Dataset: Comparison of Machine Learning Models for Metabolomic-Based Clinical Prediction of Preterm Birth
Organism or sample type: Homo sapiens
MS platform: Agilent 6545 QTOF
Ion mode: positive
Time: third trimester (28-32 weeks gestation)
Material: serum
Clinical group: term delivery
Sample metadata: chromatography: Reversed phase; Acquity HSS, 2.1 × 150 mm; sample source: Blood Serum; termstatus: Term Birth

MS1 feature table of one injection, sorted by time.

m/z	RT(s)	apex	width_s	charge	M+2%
415.303	723	1.2e3	3	-	-
527.254	723	1.0e3	3	-	-
513.352	723	9.6e2	4	1	-
140.067	723	8.6e2	5	-	-
326.161	723	8.5e2	5	-	-
557.378	723	7.0e2	4	1	-
533.379	723	1.5e3	5	-	-
575.411	724	1.9e3	7	-	-
461.322	724	1.2e3	4	1	-
90.976	724	7.4e2	4	-	-
485.111	724	1.5e3	3	1	30
537.339	724	1.4e3	3	1	-
795.485	724	1.3e3	4	1	-
507.363	724	1.1e3	5	-	-
507.291	725	4.3e3	5	1	-
475.338	725	1.2e3	6	1	-
531.381	725	2.3e3	7	1	-
530.367	726	2.3e3	4	-	-
487.357	727	1.7e3	7	1	-
570.455	727	8.9e2	7	-	-
526.429	728	8.8e2	8	-	-
443.332	729	1.7e3	8	-	-
399.306	729	1.0e3	8	-	-
124.087	730	1.1e3	121	-	-
146.980	730	3.5e3	89	-	-
613.401	730	7.5e2	11	2	-
518.341	731	7.7e2	10	-	-
564.386	731	7.0e2	3	-	-
723.428	732	7.4e2	3	1	-
329.246	732	5.0e3	4	1	-
441.199	732	7.9e2	5	-	-
373.210	733	3.5e3	4	1	-
333.275	733	8.1e2	4	-	-
356.350	733	7.5e2	5	-	-
532.455	734	6.9e2	4	-	-
509.380	734	2.2e3	4	1	-
563.353	734	1.6e3	4	1	-
586.429	734	8.7e2	4	1	-
433.254	735	9.4e2	4	-	-
461.321	735	8.1e2	6	-	-
352.177	736	3.1e3	5	1	34
311.149	736	1.0e3	5	-	-
520.580	738	8.7e2	12	-	-
100.956	739	8.7e2	6	-	-
115.963	739	7.3e2	7	-	-
490.351	739	5.1e3	3	1	-
186.980	739	1.6e3	6	-	-
832.576	740	1.4e3	2	1	-
809.500	741	4.3e3	3	1	9
467.275	741	8.8e2	5	1	-
515.368	742	1.3e3	4	-	-
451.301	742	1.1e3	2	-	-
365.160	742	7.6e2	5	-	-
305.247	742	5.0e3	3	1	-
349.210	742	2.1e3	3	1	-
487.337	742	1.6e3	4	1	-
140.068	742	1.2e3	4	-	-
557.378	742	1.2e3	5	1	-
417.197	742	9.1e2	3	-	-
513.352	742	8.2e2	4	1	-
508.579	742	6.9e2	9	-	-
535.395	742	3.5e3	5	-	-
429.153	742	9.3e2	6	-	-
485.321	743	1.1e3	4	1	-
539.368	743	7.7e2	5	-	-
491.368	743	1.3e3	5	1	-
536.399	744	8.9e2	5	-	-
381.203	744	8.0e2	5	-	-
737.442	745	1.1e3	3	-	-
357.238	745	1.0e3	5	-	-
521.308	746	1.1e3	5	-	-
98.961	746	2.5e3	6	-	-
544.383	746	1.1e3	3	1	-
139.987	746	7.8e2	6	-	-
184.985	747	5.3e3	5	1	-
145.954	747	1.0e3	7	-	-
140.995	747	7.6e2	7	-	-
637.303	747	7.3e2	3	1	-
143.959	747	2.1e3	13	-	-
99.968	747	1.1e3	6	-	-
548.393	748	2.2e3	3	1	-
451.301	748	1.6e3	4	1	-
525.317	749	5.1e3	3	1	-
727.273	749	3.1e3	3	1	-
343.221	749	1.2e3	3	-	-
513.353	750	5.3e3	3	1	-
559.395	750	4.9e3	4	1	-
461.322	750	2.3e3	3	1	-
507.363	750	2.2e3	3	1	-
533.378	750	1.4e3	4	1	-
539.367	750	1.1e3	5	-	-
90.976	750	1.0e3	4	-	-
507.302	750	8.7e2	4	-	-
568.564	750	7.4e2	10	-	-
425.134	750	7.3e2	3	-	-
467.309	750	7.1e2	4	-	-
485.320	750	4.4e3	4	1	-
561.410	750	3.6e3	5	1	-
515.368	750	2.8e3	4	1	-
303.153	750	2.7e3	5	1	-
511.335	750	2.4e3	4	1	-
491.368	750	1.9e3	4	1	-
281.246	750	1.7e3	4	-	-
140.067	750	1.6e3	6	-	-
405.153	750	1.3e3	7	1	36
579.359	750	1.3e3	4	1	-
475.337	750	1.3e3	3	1	-
437.192	750	1.3e3	7	-	-
541.383	750	1.2e3	5	1	-
529.346	750	1.1e3	4	1	-
581.376	750	1.0e3	3	1	-
563.424	750	9.2e2	4	-	-
633.466	750	8.5e2	5	1	-
483.303	750	8.4e2	3	-	-
530.439	750	8.1e2	3	-	-
707.374	750	7.9e2	4	1	37
325.210	750	7.6e2	3	-	-
537.350	750	7.3e2	4	1	-
558.471	750	9.1e2	4	1	-
583.392	750	8.9e2	5	1	-
553.343	751	1.9e3	3	1	-
517.384	751	1.4e3	7	-	-
635.483	751	1.2e3	3	1	-
640.343	751	1.8e3	3	1	-
532.455	751	1.7e3	3	1	-
487.399	751	9.6e2	3	-	-
341.159	751	6.7e2	7	-	-
381.202	753	7.8e2	5	-	-
486.413	753	9.5e2	8	-	-
512.428	754	9.0e2	18	1	-
510.413	754	1.3e3	4	1	-
477.353	755	2.1e3	4	1	-
500.429	755	9.4e2	3	-	-
186.980	757	1.6e3	20	-	-
99.968	757	1.2e3	11	-	-
535.395	758	4.5e3	4	1	10
558.471	758	1.2e3	3	1	-
126.967	758	6.7e2	12	-	-
143.959	758	2.1e3	20	-	-
548.611	758	6.9e2	13	-	-
184.985	759	4.4e3	23	-	-
470.346	759	9.2e2	4	1	-
447.270	759	1.1e3	4	-	-
145.954	759	9.8e2	11	-	-
243.883	760	9.5e2	10	-	-
114.956	761	7.0e2	10	-	-
457.290	761	6.8e2	5	-	-
284.910	761	6.8e2	13	-	-
536.611	761	6.7e2	11	-	-
460.267	763	1.3e3	24	1	-
533.379	763	9.1e2	5	-	-
487.338	764	1.9e3	3	1	-
502.351	764	8.2e2	4	-	-
363.181	765	4.0e3	4	1	32
584.485	765	8.2e2	6	-	-
574.408	766	1.5e3	3	1	-
491.309	766	1.0e3	4	1	-
535.322	767	2.6e3	3	1	-
558.398	767	3.8e3	3	1	9
551.630	770	4.9e3	11	1	-
502.387	771	2.8e3	3	1	-
479.311	771	7.0e2	3	-	-
521.418	775	2.4e3	6	1	-
584.486	775	3.1e3	6	-	-
585.490	777	1.2e3	5	-	-
582.204	777	7.7e2	2	1	-
605.375	778	1.8e3	3	1	-
535.333	778	1.5e3	7	-	-
539.427	778	7.9e2	7	-	-
543.399	778	1.8e3	5	1	-
613.441	778	1.0e3	6	-	-
581.375	778	9.6e2	4	1	-
489.353	779	5.0e3	4	1	-
559.394	779	4.3e3	3	1	-
541.384	779	2.7e3	5	1	-
158.964	779	1.6e3	9	-	-
519.306	779	1.2e3	3	1	-
535.395	779	1.1e3	6	1	-
557.378	779	9.1e2	6	-	-
519.400	779	8.4e2	7	1	-
592.388	779	8.0e2	6	-	-
565.381	779	7.3e2	5	-	-
463.337	779	7.1e2	4	-	-
635.482	779	6.8e2	5	-	-
633.467	779	9.3e2	5	1	-
586.502	779	4.6e3	5	1	-
511.335	779	1.9e3	5	1	-
107.966	779	8.2e2	97	-	-
558.471	779	7.9e2	4	-	-
281.247	779	7.3e2	4	-	-
226.951	780	2.3e3	7	-	-
437.192	780	1.2e3	7	-	-
675.377	780	8.9e2	4	1	-
537.350	780	2.1e3	5	1	-
90.976	780	1.5e3	5	-	-
491.308	780	7.9e2	5	-	-
493.324	780	1.6e3	6	-	-
140.068	781	1.3e3	6	-	-
469.325	781	6.8e2	5	-	-
517.383	781	1.8e3	5	1	-
539.367	781	1.5e3	5	1	-
591.385	782	2.4e3	6	-	-
396.222	782	8.1e2	9	-	-
613.366	782	7.3e2	6	-	-
461.285	782	1.6e3	3	1	-
395.219	783	3.6e3	9	-	-
397.215	783	1.3e3	9	1	-
406.328	783	2.8e3	8	1	-
514.445	785	4.3e3	8	1	-
184.985	785	2.1e3	4	-	-
469.387	785	1.4e3	5	1	-
535.333	787	1.9e3	4	1	-
511.335	787	7.5e2	4	-	-
615.457	787	2.6e3	4	1	-
617.473	787	2.2e3	4	1	16
489.353	787	2.1e3	4	1	-
543.400	787	1.3e3	5	1	-
493.324	787	1.1e3	4	1	-
639.455	787	9.4e2	4	1	-
457.325	787	7.9e2	3	-	-
557.377	788	3.5e3	3	1	-
140.068	788	1.0e3	7	-	-
613.441	788	9.2e2	4	1	-
545.415	788	7.2e2	5	-	-
589.442	788	2.2e3	4	1	12
541.384	788	1.3e3	4	1	-
90.976	788	1.0e3	4	-	-
243.941	788	9.0e2	52	-	-
611.424	788	8.8e2	4	-	-
539.366	788	8.4e2	6	-	-
559.393	788	8.0e2	3	-	-
558.471	788	1.4e3	4	1	-
463.374	788	1.1e3	3	1	-
579.359	788	7.8e2	4	1	-
495.339	788	7.1e2	6	-	-
637.439	788	6.8e2	4	-	-
607.390	789	4.6e3	3	1	7
281.247	789	7.9e2	3	-	-
675.377	789	7.5e2	4	-	-
423.343	789	7.4e2	3	-	-
380.208	791	4.4e3	8	1	31
339.181	791	1.4e3	9	-	-
517.384	792	1.9e3	9	1	-
540.460	793	9.6e2	5	1	-
578.403	793	8.0e2	3	-	-
563.426	805	2.7e3	5	-	-
409.234	809	1.3e3	3	1	37
515.369	814	9.4e2	4	1	-
483.306	822	9.8e2	4	-	-
365.134	828	1.2e3	67	-	-
243.884	840	2.2e3	35	-	-
245.879	840	9.4e2	34	-	-
284.910	841	1.5e3	36	1	-
123.091	842	1.2e3	273	-	-
460.267	844	1.2e3	73	-	-
639.455	845	8.2e2	4	1	-
640.549	846	3.2e3	4	1	-
541.382	846	9.8e2	4	1	-
382.223	846	9.7e2	6	-	-
341.197	847	7.4e2	5	-	-
522.595	850	1.6e3	79	-	-
441.403	854	7.7e2	6	-	-
396.346	854	7.1e2	5	-	-
494.564	855	7.3e2	79	-	-
124.087	856	9.3e2	100	-	-
105.953	862	8.4e2	89	-	-
146.980	863	3.6e3	97	-	-
523.598	863	6.8e2	64	-	-
103.955	866	2.1e3	95	-	-
393.296	870	9.2e2	5	-	-
629.233	874	1.4e3	5	1	-
607.250	875	1.6e3	5	1	-
583.252	875	1.4e3	5	-	-
284.114	875	3.1e3	5	1	-
300.141	875	8.7e2	6	-	-
581.237	875	2.4e3	4	1	-
642.191	875	7.6e2	8	-	-
283.106	876	2.8e3	5	-	-
299.138	876	5.2e3	5	-	-
641.188	877	2.3e3	7	-	-
643.186	877	8.9e2	7	1	-
338.341	882	2.7e3	6	-	-
188.979	883	1.2e3	15	-	-
339.343	883	6.7e2	7	-	-
125.972	883	6.7e2	13	-	-
162.944	884	1.0e3	12	-	-
244.884	884	8.1e2	11	-	-
145.954	884	4.9e3	14	1	13
101.964	884	2.1e3	15	-	-
84.945	884	1.5e3	13	-	-
57.934	884	7.4e2	12	-	-
252.972	884	6.8e2	25	-	-
126.967	885	2.9e3	12	1	42
160.949	885	2.5e3	10	-	-
245.879	885	2.1e3	13	-	-
142.991	885	1.7e3	14	-	-
92.503	885	1.4e3	7	-	-
92.006	885	9.9e2	9	-	-
78.999	885	8.7e2	8	-	-
114.956	885	4.3e3	12	-	-
141.983	885	1.6e3	13	-	-
117.959	885	1.3e3	13	-	-
100.956	885	4.7e3	12	-	-
139.988	885	4.6e3	13	-	-
140.995	885	4.1e3	14	-	-
124.964	885	2.1e3	8	-	-
87.936	885	1.2e3	12	-	-
138.980	885	1.1e3	8	-	-
70.991	886	3.7e3	8	-	-
85.941	886	2.9e3	11	-	-
115.964	886	2.9e3	12	-	-
111.020	886	1.2e3	8	-	-
284.910	886	3.7e3	12	1	45
91.008	886	1.6e3	9	-	-
113.947	886	8.6e2	13	-	-
116.952	887	1.6e3	11	-	-
187.982	887	8.6e2	13	-	-
614.533	890	1.6e3	12	1	-
642.564	891	9.7e2	10	1	-
317.268	891	2.5e3	10	1	-
263.236	891	8.6e2	8	-	-
597.506	891	7.1e2	17	-	-
299.257	892	1.6e3	6	-	-
653.427	896	4.6e3	14	-	-
619.489	896	5.2e3	12	-	-
655.424	897	1.7e3	13	-	-
620.492	897	1.7e3	12	1	-
654.430	898	1.6e3	14	-	-
656.425	898	6.8e2	20	1	-
